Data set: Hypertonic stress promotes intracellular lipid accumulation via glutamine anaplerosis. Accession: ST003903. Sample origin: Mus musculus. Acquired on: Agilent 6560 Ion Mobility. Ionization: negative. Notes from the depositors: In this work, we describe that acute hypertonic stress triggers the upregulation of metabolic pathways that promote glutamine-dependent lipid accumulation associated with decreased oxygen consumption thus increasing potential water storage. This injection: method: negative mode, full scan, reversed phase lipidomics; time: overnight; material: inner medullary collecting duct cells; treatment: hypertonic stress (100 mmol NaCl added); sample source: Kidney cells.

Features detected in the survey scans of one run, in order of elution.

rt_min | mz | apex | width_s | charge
10.95 | 307.0033 | 1.5e4 | 323 | -
10.95 | 331.0028 | 1.3e4 | 73 | -
10.95 | 497.0213 | 1.3e4 | 331 | -
10.95 | 254.9877 | 1.3e4 | 15 | -
10.95 | 593.0299 | 1.1e4 | 324 | -
10.95 | 419.0105 | 1.0e4 | 7 | -
10.95 | 778.5050 | 9.8e3 | 9 | -
10.95 | 752.4882 | 9.5e3 | 6 | -
10.96 | 650.4036 | 1.6e4 | 7 | -
10.96 | 563.0250 | 1.1e4 | 322 | -
10.96 | 263.0030 | 1.1e4 | 83 | -
10.96 | 425.0117 | 1.0e4 | 9 | -
10.96 | 761.5296 | 1.0e4 | 10 | -
10.96 | 685.0385 | 9.6e3 | 131 | -
10.96 | 679.5311 | 8.7e3 | 4 | -
10.98 | 323.0095 | 1.6e4 | 96 | -
10.98 | 433.0136 | 1.4e4 | 194 | -
10.98 | 515.0214 | 1.3e4 | 104 | -
10.98 | 417.0126 | 1.3e4 | 323 | -
10.98 | 597.0282 | 1.1e4 | 294 | -
10.98 | 257.0033 | 1.1e4 | 279 | -
10.98 | 461.0180 | 1.1e4 | 152 | -
10.98 | 523.0220 | 1.1e4 | 23 | -
10.98 | 489.0184 | 1.0e4 | 193 | -
10.98 | 573.0276 | 1.0e4 | 70 | -
10.98 | 305.0198 | 1.0e4 | 11 | -
10.98 | 337.0276 | 9.7e3 | 14 | -
10.98 | 265.0083 | 9.3e3 | 11 | -
10.98 | 232.9849 | 8.4e3 | 82 | -
10.98 | 873.0518 | 8.2e3 | 318 | -
11.00 | 423.0111 | 1.5e4 | 272 | -
11.00 | 680.4144 | 1.4e4 | 7 | -
11.00 | 469.0195 | 1.3e4 | 206 | -
11.00 | 397.0129 | 1.2e4 | 117 | -
11.00 | 451.0161 | 1.2e4 | 61 | -
11.00 | 395.0113 | 1.2e4 | 320 | -
11.00 | 495.0202 | 1.2e4 | 290 | -
11.00 | 661.0345 | 1.1e4 | 108 | -
11.00 | 581.0252 | 1.1e4 | 324 | -
11.00 | 707.0391 | 1.1e4 | 37 | -
11.00 | 747.0425 | 9.9e3 | 288 | -
11.00 | 810.5164 | 9.0e3 | 6 | -
11.00 | 251.0035 | 8.2e3 | 7 | -
11.01 | 387.0148 | 1.3e4 | 254 | -
11.01 | 313.0053 | 1.2e4 | 45 | -
11.01 | 230.9873 | 1.2e4 | 18 | -
11.01 | 367.0091 | 1.2e4 | 327 | -
11.01 | 481.0178 | 1.1e4 | 125 | -
11.01 | 244.9964 | 1.1e4 | 9 | -
11.01 | 303.0030 | 1.0e4 | 8 | -
11.01 | 266.9878 | 9.8e3 | 21 | -
11.01 | 819.0477 | 9.5e3 | 320 | -
11.01 | 279.0032 | 9.3e3 | 152 | -
11.01 | 839.0490 | 8.9e3 | 325 | -
11.01 | 852.5629 | 7.9e3 | 4 | -
11.03 | 401.0097 | 1.4e4 | 89 | -
11.03 | 192.9906 | 1.3e4 | 329 | -
11.03 | 377.0093 | 1.2e4 | 47 | -
11.03 | 643.0333 | 1.2e4 | 324 | -
11.03 | 551.0258 | 1.1e4 | 325 | -
11.03 | 615.0304 | 1.1e4 | 216 | -
11.03 | 463.0172 | 1.1e4 | 41 | -
11.03 | 525.0247 | 1.1e4 | 96 | -
11.03 | 533.0234 | 1.0e4 | 79 | -
11.03 | 687.0372 | 1.0e4 | 324 | -
11.03 | 521.0232 | 9.2e3 | 44 | -
11.05 | 709.0372 | 1.1e4 | 321 | -
11.05 | 393.0108 | 1.1e4 | 157 | -
11.05 | 731.0405 | 1.0e4 | 324 | -
11.05 | 797.0467 | 9.4e3 | 241 | -
11.05 | 733.0407 | 9.4e3 | 20 | -
11.05 | 779.0454 | 9.1e3 | 319 | -
11.05 | 825.0486 | 8.5e3 | 103 | -
11.05 | 917.0562 | 8.2e3 | 247 | -
11.05 | 967.0594 | 7.9e3 | 319 | -
11.08 | 723.0398 | 9.6e3 | 25 | -
11.11 | 553.4821 | 1.5e4 | 13 | -
11.11 | 523.4713 | 1.4e4 | 16 | -
11.11 | 511.3976 | 1.4e4 | 10 | -
11.11 | 511.4344 | 1.0e4 | 4 | -
11.13 | 538.3939 | 2.5e4 | 6 | 1
11.13 | 609.5447 | 2.4e4 | 13 | 1
11.13 | 139.0069 | 2.4e4 | 13 | -
11.13 | 593.5132 | 2.1e4 | 12 | -
11.13 | 651.5553 | 2.0e4 | 13 | -
11.13 | 581.5123 | 2.0e4 | 12 | -
11.13 | 621.5445 | 1.8e4 | 12 | 1
11.13 | 663.5874 | 1.6e4 | 12 | -
11.13 | 459.2269 | 1.6e4 | 15 | -
11.13 | 579.5326 | 1.6e4 | 12 | -
11.13 | 695.5925 | 1.5e4 | 11 | -
11.13 | 681.5804 | 1.4e4 | 10 | -
11.13 | 870.5854 | 1.3e4 | 7 | -
11.13 | 577.5179 | 1.3e4 | 9 | -
11.13 | 521.4924 | 1.3e4 | 16 | -
11.13 | 285.2066 | 1.3e4 | 11 | -
11.13 | 725.5878 | 1.2e4 | 10 | -
11.13 | 872.5905 | 1.2e4 | 5 | -
11.13 | 453.3955 | 1.1e4 | 11 | -
11.13 | 570.2790 | 1.1e4 | 8 | -
